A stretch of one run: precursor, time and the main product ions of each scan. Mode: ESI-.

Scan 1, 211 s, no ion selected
[318.00,92;337.79,100;405.38,46;427.67,58]

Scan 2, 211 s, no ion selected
[302.60,23;358.62,100;398.75,31;404.80,15;446.89,27;548.00,92]

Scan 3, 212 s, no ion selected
[319.40,38;358.91,100;399.40,38;941.00,56]

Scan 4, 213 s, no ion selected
[339.20,25;358.00,25;386.64,75;404.00,12;409.83,31;419.44,100;470.25,47;494.50,6;572.75,47]

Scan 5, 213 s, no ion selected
[340.00,50;402.75,33;602.00,100]

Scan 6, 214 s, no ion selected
[314.85,11;338.15,11;358.36,100;375.29,7;410.75,17;527.40,13;578.15,11]

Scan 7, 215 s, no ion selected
[314.50,3;319.83,14;345.25,12;378.89,29;397.87,17;402.75,12;445.25,12;452.29,5;477.00,23;492.60,100;563.57,15]

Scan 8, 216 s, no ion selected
[339.40,18;359.04,100;367.00,24;379.33,24;386.00,53;428.85,15;493.00,47;512.50,18;539.20,12;770.60,18]

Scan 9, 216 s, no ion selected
[300.50,27;319.86,55;338.67,14;342.83,45;359.28,100;418.82,45;424.00,77;448.75,36;480.50,27;491.25,36;514.00,41;532.20,18;558.00,55]

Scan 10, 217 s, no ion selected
[320.17,44;336.00,18;340.80,36;360.60,27;398.75,18;405.11,29;433.25,18;448.88,100;760.50,4]

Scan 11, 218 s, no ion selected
[314.29,47;358.29,100;363.50,6;397.57,28;873.00,25]

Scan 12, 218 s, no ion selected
[302.71,14;334.85,23;338.57,45;397.83,41;406.82,45;423.00,27;442.43,100;463.00,41;512.29,14;599.75,45;618.29,14;621.92,41;629.50,27;947.71,14]

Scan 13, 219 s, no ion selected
[302.40,70;340.95,100;357.00,35;380.40,30;385.44,26;446.29,13]

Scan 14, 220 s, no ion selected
[330.00,25;358.57,94;385.40,75;396.82,62;404.00,75;510.00,75;531.50,100;615.57,62;956.50,12]

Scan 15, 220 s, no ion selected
[301.78,100;338.00,36;358.29,41;398.36,23;406.75,36;427.67,64;495.40,27;794.71,27]

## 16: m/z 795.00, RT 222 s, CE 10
[329.15,33;349.03,41;350.98,41;354.99,45;366.95,50;368.99,44;380.90,33;398.90,33;414.91,56;428.86,42;446.90,66;468.93,34;470.99,56;484.94,36;486.86,94;491.14,34;510.91,77;520.95,42;526.87,36;546.87,39;550.95,38;562.85,33;570.84,59;594.83,100;610.90,61;630.92,95;646.95,38;650.94,84;654.84,86;674.84,69;710.94,36;714.82,34;730.91,42;754.89,98;774.86,48;794.85,100]

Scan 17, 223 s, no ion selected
[339.00,50;358.70,94;369.76,44;398.00,25;428.60,44;448.90,100;472.00,100;491.85,31]

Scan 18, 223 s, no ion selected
[322.80,100;378.50,20;389.00,60;466.50,40]

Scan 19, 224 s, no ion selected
[313.20,67;339.71,50;359.20,67;399.18,83;418.86,92;425.00,100;558.50,67;579.00,67]

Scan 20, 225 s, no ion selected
[320.11,61;620.60,33;678.75,83;752.50,100]

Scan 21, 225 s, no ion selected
[302.86,44;314.25,100;342.00,44;358.82,37;379.71,11;387.18,37;404.60,93;442.29,11;488.00,15;498.00,100;507.29,11]

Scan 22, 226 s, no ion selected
[302.80,18;359.00,100;368.00,27;412.00,20;430.20,89;531.89,16;803.00,40]

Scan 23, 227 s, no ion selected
[318.00,22;343.29,17;348.00,44;358.24,39;370.17,56;378.00,44;399.00,100;428.33,44;475.00,100;491.00,83]

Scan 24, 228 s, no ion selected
[319.13,53;359.00,100;362.60,19;368.69,44;386.71,9;447.00,38;451.50,31;474.60,22;517.57,31;767.91,56]

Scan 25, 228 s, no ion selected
[302.00,67;318.00,50;340.00,83;359.75,29;379.00,50;419.85,21;453.00,100;537.20,17;648.75,33]

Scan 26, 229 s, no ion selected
[302.80,9;320.90,53;344.00,19;361.32,100;379.00,19;386.00,37;406.75,23;428.00,9;560.20,9]

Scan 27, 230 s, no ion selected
[334.00,47;358.17,100;387.25,42;427.50,44;443.50,6;450.00,92;571.29,39;598.00,11;758.50,33]

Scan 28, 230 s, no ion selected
[314.93,53;322.76,100;338.71,32;358.36,26;386.00,53;415.31,74;429.00,95;513.00,95]

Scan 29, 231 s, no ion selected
[378.60,100;406.71,33;427.18,22;430.43,56;436.60,33;447.71,17;470.24,39;538.25,44;642.33,78]

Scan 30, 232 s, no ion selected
[319.40,60;377.40,60;429.57,100;451.40,60;655.40,60]

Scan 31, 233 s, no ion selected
[339.00,100;398.85,33;442.08,33;530.75,59;540.50,7;717.57,37]

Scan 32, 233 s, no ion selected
[303.50,27;320.00,46;338.85,19;342.00,15;359.13,100;388.00,15;404.86,46;455.82,100;468.00,46;511.50,23]

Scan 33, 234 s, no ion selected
[314.50,15;321.00,23;342.71,31;359.04,100;382.00,25;385.89,10;422.71,31;427.43,14;433.88,8;452.29,13;463.40,8;492.71,8;556.00,6;596.00,17;673.60,17;995.40,8]

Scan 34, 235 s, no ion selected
[302.00,19;319.17,71;340.82,48;375.40,29;398.67,24;401.88,67;407.00,71;421.83,48;452.07,100;471.29,14;511.76,33;538.75,43;620.40,29]

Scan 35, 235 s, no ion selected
[323.00,41;340.33,32;353.25,36;358.82,36;381.80,9;405.60,16;451.91,100;464.00,18;524.62,36]

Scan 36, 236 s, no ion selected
[314.40,91;334.20,17;338.00,39;358.50,17;386.86,52;401.72,100;427.50,83;452.29,26;484.00,39;623.00,39;645.36,22]

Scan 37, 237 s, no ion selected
[314.50,3;319.18,28;343.33,53;354.00,12;403.40,17;443.80,6;452.17,100;653.25,11]

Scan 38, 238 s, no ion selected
[314.95,19;338.00,55;358.60,37;375.00,12;402.50,3;419.32,15;426.00,5;446.43,26;452.55,100;462.20,5;470.00,16;479.50,5;640.00,16]

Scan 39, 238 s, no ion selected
[313.20,6;318.09,20;359.18,46;386.60,8;428.00,17;440.00,25;452.60,100;480.50,3;507.40,17;519.80,6]

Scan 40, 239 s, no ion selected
[304.60,6;320.29,3;337.00,44;350.25,8;358.60,16;379.57,10;386.88,14;436.79,18;452.32,100;473.50,6;480.60,6;511.29,3;532.12,14;778.60,6;980.50,4]

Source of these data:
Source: Mus musculus
Mass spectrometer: ABI Sciex 5500 QTrap
Genotype: wild type
Method: precursor scan 255, negative mode, C18
Material: embryonic eye lens
Time: embryonic day 18.5
Run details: sample source: Eye lens tissue; chromatography: Reversed phase; Thermo Accucore C18 (100 x 4.6mm, 2um)
Title: Deficiency in glutathione peroxidase 4 (GPX4) results in abnormal lens development and newborn cataract
Accession: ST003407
